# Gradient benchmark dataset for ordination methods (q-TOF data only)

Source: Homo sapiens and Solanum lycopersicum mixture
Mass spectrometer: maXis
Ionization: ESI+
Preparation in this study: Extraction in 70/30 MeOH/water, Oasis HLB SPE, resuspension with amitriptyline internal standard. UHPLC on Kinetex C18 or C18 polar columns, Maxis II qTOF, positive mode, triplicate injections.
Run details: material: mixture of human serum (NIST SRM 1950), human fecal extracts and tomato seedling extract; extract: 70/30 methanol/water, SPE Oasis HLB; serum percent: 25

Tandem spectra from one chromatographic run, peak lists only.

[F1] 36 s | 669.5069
BEGIN PEAKS
> 393.9748;3.2
> 477.9896;4.1
> 540.0130;12.0
> 602.0197;15.1
> 621.9709;6.3
> 622.0289;100.0
> 623.0338;25.0
END PEAKS

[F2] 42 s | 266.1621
BEGIN PEAKS
> 112.1104;11.5
> 123.0435;100.0
> 136.0598;9.2
> 137.0580;10.3
> 145.0281;23.4
> 145.0540;7.3
> 165.0526;14.5
> 177.0551;15.8
> 222.1120;35.3
> 223.1222;8.0
END PEAKS

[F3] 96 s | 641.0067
BEGIN PEAKS
> 455.9820;7.8
> 478.0032;5.3
> 517.9980;8.5
> 538.0063;8.3
> 540.0066;6.2
> 582.0162;7.4
> 602.0208;100.0
> 603.0258;26.6
> 617.9709;6.4
> 619.9648;7.9
END PEAKS

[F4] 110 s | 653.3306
BEGIN PEAKS
> 147.0417;5.3
> 289.9287;5.6
> 338.1443;5.5
> 540.0018;6.2
> 622.0282;5.5
> 623.0378;5.7
> 653.3330;100.0
END PEAKS

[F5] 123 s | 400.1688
BEGIN PEAKS
> 113.9618;14.5
> 115.9587;43.8
> 117.9610;12.6
> 125.9911;12.3
> 133.9709;23.8
> 221.1065;100.0
> 247.1212;16.0
> 247.9298;18.1
> 339.2180;20.8
> 355.9585;12.4
END PEAKS

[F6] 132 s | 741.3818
BEGIN PEAKS
> 335.1656;3.9
> 588.1669;3.7
> 622.0391;4.3
> 699.1076;3.7
> 741.3900;100.0
END PEAKS

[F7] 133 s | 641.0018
BEGIN PEAKS
> 337.2081;9.3
> 455.9935;13.4
> 538.0099;9.7
> 540.0004;10.2
> 582.0151;22.9
> 602.0204;100.0
> 603.0124;9.1
> 619.9611;9.3
> 622.0314;12.2
> 638.3886;10.1
END PEAKS

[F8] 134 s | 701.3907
BEGIN PEAKS
> 147.0445;6.1
> 424.1950;3.1
> 644.0115;17.4
> 659.9877;3.7
> 701.3882;100.0
END PEAKS

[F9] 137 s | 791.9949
BEGIN PEAKS
> 110.0706;40.9
> 263.1381;100.0
> 264.1436;14.5
> 310.1414;18.8
> 311.1383;11.3
> 350.1492;10.4
> 464.2126;9.6
> 492.2185;9.8
> 527.7397;9.5
> 655.2856;10.7
END PEAKS

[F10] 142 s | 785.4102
BEGIN PEAKS
> 110.0717;4.2
> 147.0417;4.4
> 331.0149;3.8
> 331.0804;100.0
> 332.0816;16.4
> 333.0649;3.3
> 785.4181;23.0
END PEAKS

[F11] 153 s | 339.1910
BEGIN PEAKS
> 106.0647;4.2
> 126.0878;5.2
> 136.0752;73.3
> 137.0771;16.6
> 164.0703;100.0
> 165.0703;9.8
> 166.9694;4.6
> 182.0803;7.3
> 190.9998;6.8
> 337.1511;5.8
END PEAKS

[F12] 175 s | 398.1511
BEGIN PEAKS
> 115.9587;10.5
> 172.0980;11.7
> 210.0385;22.2
> 221.1069;38.1
> 222.1080;6.9
> 253.0788;100.0
> 254.0827;22.5
> 255.0775;8.8
> 279.0944;35.1
> 398.1510;8.5
END PEAKS

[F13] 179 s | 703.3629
BEGIN PEAKS
> 98.0722;5.4
> 136.0794;5.2
> 185.0448;5.9
> 305.0269;5.0
> 330.0740;5.6
> 474.3697;6.4
> 541.3091;19.6
> 622.0157;6.5
> 644.0018;12.8
> 703.3650;100.0
END PEAKS

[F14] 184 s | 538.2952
BEGIN PEAKS
> 133.0845;30.5
> 166.0893;6.0
> 177.1148;9.8
> 180.1047;6.6
> 221.1403;12.2
> 283.1060;6.8
> 311.1240;6.1
> 424.4905;6.4
> 535.7899;7.4
> 538.2968;100.0
END PEAKS

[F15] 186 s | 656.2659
BEGIN PEAKS
> 120.0814;6.6
> 147.0422;16.4
> 151.0389;13.2
> 175.0369;7.2
> 179.0664;10.2
> 195.0649;100.0
> 196.0686;15.8
> 207.0648;34.9
> 208.0719;10.9
> 597.1882;6.4
END PEAKS

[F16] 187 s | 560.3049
BEGIN PEAKS
> 89.0581;3.4
> 133.0845;7.3
> 144.0763;3.2
> 177.1124;6.4
> 188.0993;2.7
> 557.3044;4.6
> 557.7957;4.6
> 558.2707;3.3
> 558.3785;78.3
> 560.3104;100.0
END PEAKS

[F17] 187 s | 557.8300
BEGIN PEAKS
> 89.0598;26.6
> 133.0866;100.0
> 177.1132;68.3
> 221.1434;27.0
> 222.1451;20.7
> 233.0717;16.5
> 251.0873;18.8
> 277.0988;26.2
> 347.1826;29.0
> 523.2587;19.9
END PEAKS

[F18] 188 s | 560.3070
BEGIN PEAKS
> 133.0840;10.0
> 177.1130;14.0
> 221.1400;4.1
> 222.1375;3.3
> 557.8079;4.0
> 558.3799;100.0
> 560.3108;85.0
END PEAKS

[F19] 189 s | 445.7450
BEGIN PEAKS
> 98.0961;5.5
> 372.7196;3.3
> 398.3405;100.0
> 399.3434;39.4
> 400.3479;3.9
> 430.3319;5.9
> 445.7463;82.0
END PEAKS

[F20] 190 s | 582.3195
BEGIN PEAKS
> 133.0858;5.2
> 177.1128;7.3
> 398.3407;11.4
> 399.3486;3.9
> 560.3944;4.5
> 579.3196;3.6
> 579.4073;8.1
> 579.8163;4.8
> 580.4095;5.7
> 582.3223;100.0
END PEAKS

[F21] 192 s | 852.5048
BEGIN PEAKS
> 850.4936;12.4
> 852.5095;100.0
END PEAKS

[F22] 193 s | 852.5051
BEGIN PEAKS
> 850.4943;7.5
> 852.5103;100.0
END PEAKS

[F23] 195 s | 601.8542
BEGIN PEAKS
> 89.0606;18.9
> 133.0853;100.0
> 144.0769;14.0
> 155.1004;10.8
> 166.0872;10.3
> 177.1118;81.0
> 221.1384;16.5
> 265.1689;10.7
> 339.2200;11.6
> 419.2205;10.5
END PEAKS

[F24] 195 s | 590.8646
BEGIN PEAKS
> 133.0847;75.1
> 177.1113;63.9
> 221.1390;21.5
> 316.1180;23.9
> 343.1630;23.7
> 344.1712;17.6
> 345.1792;79.2
> 468.2499;100.0
> 469.2502;35.9
> 470.2659;53.7
END PEAKS

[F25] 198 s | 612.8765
BEGIN PEAKS
> 89.0578;20.8
> 131.0686;6.7
> 133.0850;100.0
> 155.0964;8.7
> 177.1119;81.3
> 221.1376;27.5
> 283.1751;9.1
> 287.1488;7.2
> 309.1909;8.0
> 331.1728;8.4
END PEAKS

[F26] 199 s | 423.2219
BEGIN PEAKS
> 133.0824;12.9
> 189.0451;12.0
> 196.0885;9.6
> 207.0533;16.7
> 233.0684;33.3
> 251.0821;34.2
> 277.0986;20.1
> 295.1450;100.0
> 296.1472;62.5
> 321.1244;10.3
END PEAKS

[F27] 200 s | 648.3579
BEGIN PEAKS
> 133.0848;7.9
> 144.0783;4.4
> 177.1111;5.3
> 221.1375;3.1
> 283.1739;2.8
> 375.2075;2.1
> 595.3421;2.3
> 645.3536;3.3
> 645.8520;4.4
> 648.3633;100.0
END PEAKS

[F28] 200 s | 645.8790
BEGIN PEAKS
> 89.0593;23.2
> 133.0851;100.0
> 144.0768;27.2
> 166.0898;31.0
> 177.1109;95.3
> 188.1023;44.8
> 210.1172;16.6
> 221.1376;40.6
> 567.3000;14.0
> 644.0106;14.0
END PEAKS

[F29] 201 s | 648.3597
BEGIN PEAKS
> 133.0855;4.1
> 144.0769;2.2
> 166.0900;1.5
> 177.1127;2.6
> 188.1053;0.7
> 221.1393;1.5
> 645.3533;3.0
> 645.8552;2.2
> 646.3575;1.6
> 648.3628;100.0
END PEAKS

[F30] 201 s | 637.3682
BEGIN PEAKS
> 89.0586;29.3
> 131.0691;9.8
> 133.0859;100.0
> 144.0781;13.4
> 175.0961;11.0
> 177.1118;63.8
> 178.1140;11.3
> 221.1387;23.6
> 283.1736;9.6
> 331.1689;8.6
END PEAKS

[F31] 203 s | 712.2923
BEGIN PEAKS
> 147.0454;5.8
> 175.0388;3.7
> 179.0707;6.2
> 207.0645;22.5
> 251.0916;100.0
> 252.0947;12.0
> 712.2924;3.4
END PEAKS

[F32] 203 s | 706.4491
BEGIN PEAKS
> 133.0809;0.9
> 398.3374;0.9
> 431.1605;2.3
> 602.0101;1.1
> 633.3051;1.0
> 670.8809;1.2
> 679.9787;1.0
> 704.3510;0.9
> 704.4352;25.3
> 706.4526;100.0
END PEAKS

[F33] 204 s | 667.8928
BEGIN PEAKS
> 89.0603;19.0
> 133.0856;100.0
> 144.0766;44.0
> 166.0900;22.1
> 177.1127;79.1
> 188.1030;21.0
> 221.1382;16.1
> 232.1308;12.1
> 622.0245;14.3
> 657.3571;11.4
END PEAKS

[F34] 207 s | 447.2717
BEGIN PEAKS
> 89.0602;3.0
> 128.0699;19.8
> 133.0854;6.3
> 161.1320;4.7
> 177.1113;3.1
> 255.2108;3.6
> 273.2198;5.0
> 430.3310;100.0
> 431.3351;24.6
END PEAKS

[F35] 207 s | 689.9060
BEGIN PEAKS
> 89.0598;23.8
> 133.0852;100.0
> 144.0775;48.3
> 166.0895;39.2
> 177.1133;65.3
> 188.1036;32.7
> 210.1171;14.4
> 221.1391;32.6
> 232.1302;11.0
> 265.1630;10.7
END PEAKS

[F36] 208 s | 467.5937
BEGIN PEAKS
> 133.0859;100.0
> 147.0434;39.5
> 177.1133;55.7
> 207.0556;31.1
> 221.1365;15.8
> 222.1117;23.2
> 233.0705;26.0
> 277.0979;31.7
> 393.2144;22.5
> 437.2310;18.7
END PEAKS

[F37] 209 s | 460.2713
BEGIN PEAKS
> 89.0606;26.7
> 133.0861;100.0
> 134.0854;11.5
> 159.1066;7.2
> 175.0953;7.5
> 177.1127;72.9
> 218.0938;6.4
> 221.1329;16.9
> 233.0709;11.3
> 393.2058;10.9
END PEAKS

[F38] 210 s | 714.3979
BEGIN PEAKS
> 133.0859;3.7
> 144.0767;2.7
> 166.0894;2.2
> 177.1136;2.5
> 188.1039;1.8
> 221.1396;1.3
> 711.3951;3.3
> 711.8960;2.1
> 712.4069;1.4
> 714.4025;100.0
END PEAKS

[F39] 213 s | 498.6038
BEGIN PEAKS
> 133.0846;23.4
> 144.0768;11.3
> 177.1126;24.0
> 207.0539;16.9
> 233.0694;15.2
> 251.0803;15.9
> 277.0949;18.1
> 496.6007;63.8
> 496.9363;55.3
> 498.6080;100.0
END PEAKS

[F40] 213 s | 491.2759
BEGIN PEAKS
> 89.0586;23.9
> 133.0853;100.0
> 144.0769;23.1
> 152.0601;18.3
> 174.0706;15.8
> 177.1126;69.2
> 207.0531;12.5
> 221.1400;22.6
> 472.3432;63.6
> 473.3448;25.4
END PEAKS

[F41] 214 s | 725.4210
BEGIN PEAKS
> 89.0609;25.4
> 117.0918;8.8
> 133.0855;100.0
> 134.0909;8.5
> 144.0734;12.1
> 177.1116;54.9
> 178.1203;7.8
> 221.1375;23.5
> 222.1413;7.5
> 419.2308;8.7
END PEAKS

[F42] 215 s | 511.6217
BEGIN PEAKS
> 133.0860;100.0
> 144.0768;34.2
> 166.0904;34.7
> 177.1127;70.2
> 207.0542;25.6
> 221.1384;21.8
> 233.0694;39.7
> 240.1143;27.9
> 251.0812;43.1
> 277.0969;55.3
END PEAKS

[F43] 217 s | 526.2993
BEGIN PEAKS
> 133.0863;100.0
> 144.0776;54.3
> 166.0901;37.2
> 177.1126;74.2
> 188.1040;25.6
> 196.0858;25.5
> 221.1385;30.3
> 233.0722;29.9
> 251.0822;29.9
> 277.0959;45.7
END PEAKS

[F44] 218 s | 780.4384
BEGIN PEAKS
> 133.0865;7.2
> 144.0778;3.9
> 166.0912;2.9
> 177.1134;4.5
> 188.1016;2.9
> 221.1390;1.9
> 777.4340;3.6
> 777.9423;2.7
> 778.4416;3.1
> 780.4441;100.0
END PEAKS

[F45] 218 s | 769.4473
BEGIN PEAKS
> 89.0580;8.0
> 133.0861;100.0
> 144.0719;7.3
> 177.1126;64.2
> 210.1142;5.2
> 221.1380;22.9
> 265.1619;6.6
> 283.1781;6.6
> 287.1470;5.2
> 745.4303;5.0
END PEAKS

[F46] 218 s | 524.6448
BEGIN PEAKS
> 89.0606;27.9
> 102.0681;13.5
> 133.0863;100.0
> 144.0767;40.2
> 177.1125;81.2
> 196.0866;18.2
> 221.1401;32.9
> 233.0693;20.6
> 251.0815;16.2
> 437.2370;17.1
END PEAKS

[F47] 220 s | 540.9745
BEGIN PEAKS
> 89.0603;28.7
> 133.0865;100.0
> 144.0777;58.1
> 166.0906;53.7
> 177.1127;81.6
> 188.1038;31.2
> 221.1377;31.5
> 233.0728;29.0
> 251.0796;22.3
> 277.0947;23.7
END PEAKS

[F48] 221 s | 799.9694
BEGIN PEAKS
> 89.0586;19.8
> 133.0853;100.0
> 134.0882;10.3
> 144.0783;10.4
> 146.0982;11.7
> 166.0886;13.1
> 177.1130;64.6
> 188.1038;14.2
> 221.1404;16.8
> 283.1738;11.7
END PEAKS

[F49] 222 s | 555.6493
BEGIN PEAKS
> 89.0596;25.9
> 133.0865;100.0
> 144.0768;55.3
> 166.0903;40.4
> 177.1123;67.6
> 188.1054;30.3
> 221.1400;21.1
> 233.0708;18.0
> 251.0791;20.0
> 277.0984;18.8
END PEAKS

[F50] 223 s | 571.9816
BEGIN PEAKS
> 133.0865;9.2
> 144.0775;8.1
> 166.0912;5.1
> 177.1125;6.7
> 188.1037;3.8
> 210.1186;2.4
> 221.1380;2.5
> 569.9810;22.5
> 570.3141;21.7
> 571.9858;100.0
END PEAKS

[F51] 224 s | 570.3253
BEGIN PEAKS
> 89.0613;27.4
> 133.0857;100.0
> 144.0779;63.1
> 166.0915;54.2
> 177.1120;75.3
> 188.1046;44.6
> 210.1178;21.2
> 218.1015;16.0
> 221.1391;34.8
> 277.0982;19.1
END PEAKS

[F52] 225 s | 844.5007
BEGIN PEAKS
> 133.0864;100.0
> 134.0879;16.7
> 144.0803;11.5
> 177.1130;53.6
> 188.1022;25.8
> 210.1205;12.6
> 221.1390;35.2
> 283.1721;13.6
> 309.1899;14.3
> 833.4719;11.7
END PEAKS

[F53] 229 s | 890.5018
BEGIN PEAKS
> 102.0669;8.3
> 133.0849;37.9
> 144.0779;21.7
> 175.0939;8.9
> 177.1128;41.9
> 210.1154;9.1
> 221.1429;12.8
> 878.5040;8.4
> 888.0176;18.0
> 890.5100;100.0
END PEAKS

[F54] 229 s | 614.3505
BEGIN PEAKS
> 89.0613;19.0
> 133.0857;100.0
> 144.0768;87.9
> 166.0898;62.1
> 177.1120;93.8
> 188.1048;71.2
> 210.1169;32.3
> 221.1402;33.5
> 232.1304;30.3
> 254.1441;20.0
END PEAKS

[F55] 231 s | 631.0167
BEGIN PEAKS
> 133.0866;14.2
> 144.0786;9.3
> 166.0914;9.3
> 177.1126;10.0
> 188.1051;6.5
> 221.1384;4.5
> 628.6816;14.6
> 629.0172;20.7
> 629.3523;12.1
> 631.0230;100.0
END PEAKS

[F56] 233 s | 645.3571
BEGIN PEAKS
> 133.0867;21.7
> 144.0775;19.3
> 166.0912;13.4
> 177.1136;17.2
> 188.1041;11.3
> 221.1398;7.1
> 254.1436;5.8
> 643.3568;16.6
> 643.6890;16.7
> 645.3636;100.0
END PEAKS

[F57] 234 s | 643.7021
BEGIN PEAKS
> 89.0605;31.9
> 133.0866;100.0
> 144.0782;52.7
> 166.0907;35.6
> 177.1130;79.3
> 188.1045;30.8
> 210.1163;26.7
> 221.1384;42.8
> 602.0214;32.2
> 643.6983;21.5
END PEAKS

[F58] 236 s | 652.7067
BEGIN PEAKS
> 89.0621;23.8
> 133.0870;100.0
> 144.0769;13.4
> 166.0907;17.0
> 177.1119;60.2
> 188.1042;11.3
> 221.1373;14.3
> 265.1669;14.7
> 551.3007;12.5
> 613.3449;11.7
END PEAKS

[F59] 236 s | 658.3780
BEGIN PEAKS
> 89.0603;25.5
> 133.0865;100.0
> 144.0778;20.1
> 166.0895;22.1
> 177.1132;76.0
> 188.1042;18.3
> 210.1151;17.4
> 221.1393;32.8
> 287.1440;14.0
> 393.2088;16.2
END PEAKS

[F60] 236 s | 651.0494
BEGIN PEAKS
> 89.0595;23.1
> 113.0626;7.9
> 117.0935;7.7
> 131.0721;11.3
> 133.0867;100.0
> 166.0917;7.9
> 177.1117;62.7
> 221.1377;31.4
> 265.1633;11.4
> 283.1778;12.4
END PEAKS
